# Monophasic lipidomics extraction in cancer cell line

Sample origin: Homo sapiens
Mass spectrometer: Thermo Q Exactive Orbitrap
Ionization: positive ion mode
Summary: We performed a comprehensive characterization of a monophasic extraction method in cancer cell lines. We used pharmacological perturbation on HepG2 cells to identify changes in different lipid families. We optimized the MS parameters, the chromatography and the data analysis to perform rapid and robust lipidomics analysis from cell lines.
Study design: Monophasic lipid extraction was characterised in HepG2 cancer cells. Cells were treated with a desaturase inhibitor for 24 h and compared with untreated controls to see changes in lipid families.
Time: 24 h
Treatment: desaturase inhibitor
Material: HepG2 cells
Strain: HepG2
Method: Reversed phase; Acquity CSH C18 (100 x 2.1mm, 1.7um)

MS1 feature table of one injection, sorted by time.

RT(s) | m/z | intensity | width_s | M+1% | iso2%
586 | 709.440 | 2.8e5 | 4 | - | -
586 | 744.635 | 2.6e5 | 3 | - | -
587 | 1155.023 | 1.6e6 | 4 | 77 | 26
587 | 780.551 | 6.6e5 | 4 | 41 | -
587 | 699.494 | 6.2e5 | 7 | 38 | -
587 | 970.679 | 4.2e5 | 5 | 58 | -
587 | 382.866 | 3.9e5 | 6 | - | -
587 | 262.907 | 3.6e5 | 6 | - | -
587 | 862.631 | 3.3e5 | 12 | 60 | -
587 | 654.605 | 3.2e5 | 5 | - | -
587 | 637.661 | 3.0e5 | 3 | - | -
587 | 683.667 | 2.8e5 | 6 | - | -
587 | 1054.549 | 2.0e5 | 3 | - | -
588 | 610.588 | 5.3e6 | 6 | 36 | 9
588 | 1132.095 | 4.4e6 | 4 | 75 | 34
588 | 667.672 | 4.3e6 | 5 | 46 | 10
588 | 742.537 | 2.8e6 | 4 | 45 | -
588 | 1154.077 | 1.8e6 | 4 | 72 | 26
588 | 624.605 | 1.7e6 | 6 | 40 | 9
588 | 846.638 | 1.2e6 | 6 | 64 | -
588 | 679.610 | 1.1e6 | 6 | 61 | -
588 | 639.640 | 9.4e5 | 5 | 58 | -
588 | 862.495 | 8.1e5 | 4 | 44 | -
588 | 948.698 | 7.8e5 | 5 | 56 | -
588 | 751.563 | 6.6e5 | 44 | - | -
588 | 604.507 | 6.5e5 | 5 | 42 | -
588 | 530.530 | 5.8e5 | 5 | 41 | -
588 | 625.626 | 5.2e5 | 5 | 51 | -
588 | 896.576 | 4.8e5 | 6 | 44 | -
588 | 765.579 | 3.9e5 | 104 | - | -
588 | 672.556 | 3.1e5 | 6 | 47 | -
588 | 264.268 | 3.0e5 | 4 | - | -
588 | 708.491 | 2.3e5 | 4 | - | -
588 | 697.683 | 2.2e5 | 5 | 69 | -
588 | 725.511 | 2.5e5 | 7 | - | -
588 | 735.457 | 2.4e5 | 5 | 46 | -
588 | 474.826 | 2.3e5 | 6 | - | -
589 | 1181.041 | 1.3e6 | 5 | 75 | 35
589 | 822.638 | 4.6e5 | 8 | 55 | -
589 | 962.669 | 4.2e5 | 4 | 63 | -
589 | 960.735 | 4.0e5 | 5 | 70 | -
589 | 600.521 | 3.6e5 | 12 | - | -
590 | 631.470 | 1.1e6 | 7 | 39 | -
590 | 1006.740 | 7.8e5 | 5 | 48 | -
590 | 1040.692 | 7.0e5 | 4 | 64 | 24
590 | 764.576 | 6.9e5 | 104 | - | -
590 | 1106.447 | 4.9e5 | 10 | 47 | -
590 | 652.589 | 4.8e5 | 6 | 53 | -
590 | 1028.722 | 4.1e5 | 5 | 69 | -
590 | 537.488 | 3.5e5 | 7 | - | -
590 | 577.481 | 3.2e5 | 7 | - | -
590 | 624.558 | 3.1e5 | 5 | 43 | -
590 | 639.577 | 3.0e5 | 5 | - | -
590 | 754.573 | 2.3e5 | 7 | - | -
590 | 829.679 | 2.1e5 | 4 | - | -
590 | 1008.471 | 2.0e5 | 10 | - | -
591 | 773.654 | 5.5e6 | 6 | 47 | 14
591 | 796.622 | 1.3e6 | 5 | 49 | -
591 | 622.541 | 7.3e5 | 6 | 39 | -
591 | 572.525 | 7.1e5 | 6 | 33 | -
591 | 337.274 | 4.9e5 | 8 | - | -
591 | 986.488 | 4.6e5 | 10 | 42 | -
591 | 946.719 | 4.1e5 | 6 | 48 | -
591 | 1100.431 | 3.9e5 | 9 | 51 | -
591 | 837.684 | 3.0e5 | 6 | 70 | -
591 | 904.483 | 2.0e5 | 8 | 56 | -
591 | 1084.461 | 1.9e5 | 7 | - | -
592 | 920.704 | 2.7e6 | 5 | 51 | 17
592 | 782.651 | 1.9e6 | 5 | 37 | -
592 | 942.686 | 1.0e6 | 6 | 52 | -
592 | 868.606 | 7.4e5 | 10 | 48 | 18
592 | 269.100 | 6.3e5 | 126 | - | -
592 | 1078.447 | 4.4e5 | 9 | 49 | -
592 | 809.650 | 4.2e5 | 6 | 46 | -
592 | 910.491 | 4.1e5 | 10 | - | -
592 | 901.674 | 2.3e5 | 4 | - | -
592 | 980.725 | 2.0e5 | 4 | - | -
592 | 846.672 | 1.9e5 | 7 | - | -
593 | 738.625 | 4.0e6 | 5 | 51 | 15
593 | 826.631 | 3.0e6 | 5 | 59 | -
593 | 605.551 | 2.6e6 | 6 | 45 | 7
593 | 888.510 | 2.3e6 | 10 | 52 | 14
593 | 833.675 | 1.7e6 | 6 | 51 | 18
593 | 784.527 | 1.2e6 | 7 | 48 | 23
593 | 601.519 | 1.2e6 | 6 | 44 | -
593 | 852.648 | 1.1e6 | 5 | 49 | -
593 | 847.690 | 7.8e5 | 6 | 47 | -
593 | 605.525 | 7.1e5 | 6 | 47 | -
593 | 783.634 | 6.8e5 | 4 | 58 | -
593 | 790.534 | 6.5e5 | 7 | 64 | -
593 | 980.470 | 6.1e5 | 7 | 47 | -
593 | 338.342 | 4.9e5 | 106 | 26 | -
593 | 619.529 | 3.6e5 | 7 | 57 | -
593 | 881.613 | 3.3e5 | 6 | 44 | -
593 | 281.165 | 3.1e5 | 43 | - | -
593 | 624.236 | 2.6e5 | 7 | 63 | -
593 | 882.492 | 2.4e5 | 7 | - | -
593 | 595.585 | 2.3e5 | 4 | - | -
593 | 830.519 | 2.1e5 | 5 | - | -
594 | 686.573 | 3.4e6 | 5 | 49 | 13
594 | 784.586 | 2.2e6 | 8 | 57 | -
594 | 641.512 | 1.8e6 | 16 | - | -
594 | 660.557 | 1.6e6 | 7 | 45 | -
594 | 843.740 | 7.4e5 | 5 | 61 | 15
594 | 662.572 | 6.0e5 | 6 | - | -
594 | 576.571 | 5.6e5 | 6 | 47 | -
594 | 648.557 | 5.3e5 | 6 | 50 | -
594 | 691.528 | 5.0e5 | 5 | - | -
594 | 657.487 | 4.5e5 | 9 | 40 | -
594 | 857.753 | 2.8e5 | 4 | 68 | -
595 | 574.556 | 4.2e6 | 5 | 42 | -
595 | 636.602 | 1.2e6 | 5 | 35 | 15
595 | 614.549 | 7.1e5 | 5 | 39 | -
595 | 618.582 | 5.8e5 | 7 | 28 | -
595 | 650.620 | 4.3e5 | 4 | - | -
595 | 844.580 | 3.9e5 | 6 | 60 | -
595 | 705.626 | 3.3e5 | 3 | - | -
595 | 766.579 | 2.3e5 | 8 | - | -
595 | 806.566 | 2.3e5 | 8 | - | -
595 | 703.576 | 2.3e5 | 21 | 48 | -
595 | 911.497 | 2.0e5 | 9 | - | -
595 | 650.573 | 2.0e5 | 9 | - | -
596 | 679.672 | 2.5e6 | 5 | 49 | 11
596 | 693.687 | 6.2e5 | 5 | 45 | -
596 | 818.563 | 5.7e5 | 3 | 47 | -
597 | 848.652 | 2.2e6 | 5 | 56 | 17
597 | 712.588 | 8.9e5 | 6 | 51 | -
597 | 482.406 | 2.7e5 | 124 | - | -
597 | 938.527 | 2.5e5 | 5 | - | -
597 | 866.663 | 2.2e6 | 12 | 54 | 17
597 | 958.720 | 9.3e5 | 4 | 50 | -
597 | 980.700 | 5.2e5 | 5 | 56 | -
597 | 845.612 | 2.8e5 | 17 | - | -
597 | 819.646 | 2.4e5 | 6 | - | -
597 | 717.544 | 1.9e5 | 5 | - | -
598 | 821.650 | 1.7e6 | 4 | 51 | 13
598 | 1150.784 | 8.7e5 | 5 | 62 | 30
598 | 919.628 | 8.5e5 | 4 | 46 | 17
598 | 1172.765 | 6.0e5 | 5 | 72 | 28
598 | 941.611 | 2.7e5 | 5 | 63 | -
599 | 831.695 | 2.4e6 | 6 | 54 | 15
599 | 1159.718 | 4.6e5 | 6 | 63 | 27
599 | 808.665 | 4.1e5 | 6 | 55 | -
599 | 840.574 | 3.8e5 | 9 | 48 | -
599 | 1137.736 | 2.5e5 | 6 | 75 | -
599 | 1039.587 | 2.0e5 | 5 | 63 | -
599 | 813.685 | 2.2e6 | 9 | 43 | 12
599 | 932.705 | 1.6e6 | 5 | 60 | 18
599 | 818.591 | 1.2e6 | 24 | 51 | 17
599 | 954.686 | 9.0e5 | 5 | 57 | 20
599 | 1154.762 | 7.2e5 | 6 | 65 | 25
599 | 537.488 | 7.0e5 | 5 | 37 | -
599 | 848.616 | 4.4e5 | 7 | 58 | -
599 | 679.433 | 2.3e5 | 10 | 47 | -
600 | 782.652 | 2.3e6 | 5 | 50 | 14
600 | 572.526 | 1.2e6 | 5 | 37 | -
600 | 798.638 | 1.2e6 | 7 | - | -
600 | 795.635 | 1.2e6 | 5 | 53 | 16
600 | 577.481 | 1.0e6 | 5 | 38 | -
600 | 893.613 | 7.6e5 | 6 | - | -
600 | 844.609 | 5.3e5 | 18 | - | -
600 | 805.680 | 5.1e5 | 5 | 43 | -
600 | 1124.768 | 3.8e5 | 5 | 65 | -
600 | 986.713 | 3.3e5 | 5 | 52 | -
600 | 864.649 | 3.1e5 | 6 | - | -
600 | 764.642 | 2.6e5 | 4 | 48 | -
600 | 915.594 | 2.6e5 | 5 | 48 | -
600 | 1146.751 | 2.4e5 | 6 | 58 | -
601 | 642.515 | 8.1e5 | 16 | 24 | -
601 | 964.730 | 5.0e5 | 5 | 63 | 19
601 | 642.604 | 2.9e5 | 6 | 50 | -
601 | 678.606 | 2.6e5 | 13 | - | -
601 | 622.651 | 2.3e5 | 10 | 44 | -
602 | 1070.704 | 2.7e6 | 5 | 60 | 22
602 | 990.746 | 1.9e6 | 5 | 60 | 21
602 | 1114.667 | 1.1e6 | 5 | 55 | 25
602 | 1092.686 | 5.7e5 | 5 | 66 | 29
602 | 706.634 | 3.5e5 | 12 | 50 | -
602 | 828.648 | 5.5e6 | 7 | 51 | 15
602 | 772.623 | 3.2e6 | 7 | - | -
602 | 734.571 | 2.8e6 | 8 | 43 | 13
602 | 1012.728 | 1.0e6 | 5 | 66 | 22
602 | 756.554 | 5.5e5 | 8 | 46 | -
602 | 972.735 | 3.5e5 | 5 | 63 | -
602 | 1147.330 | 3.4e5 | 4 | 93 | 59
602 | 1146.328 | 2.8e5 | 4 | - | -
602 | 922.592 | 2.7e5 | 10 | 59 | -
603 | 823.641 | 3.9e5 | 5 | - | -
604 | 825.685 | 1.7e6 | 6 | 53 | 17
604 | 563.505 | 9.9e5 | 6 | 38 | -
604 | 794.650 | 4.0e5 | 5 | 36 | -
604 | 640.589 | 2.9e5 | 7 | 36 | -
604 | 723.457 | 2.3e5 | 5 | - | -
604 | 598.542 | 2.8e6 | 6 | 41 | 9
604 | 804.591 | 2.3e6 | 5 | 50 | 18
604 | 580.567 | 2.2e6 | 5 | 44 | 9
604 | 603.497 | 1.8e6 | 6 | 42 | 9
604 | 812.662 | 1.2e6 | 5 | - | -
604 | 562.557 | 9.0e5 | 5 | 38 | -
604 | 834.643 | 8.1e5 | 5 | 54 | 19
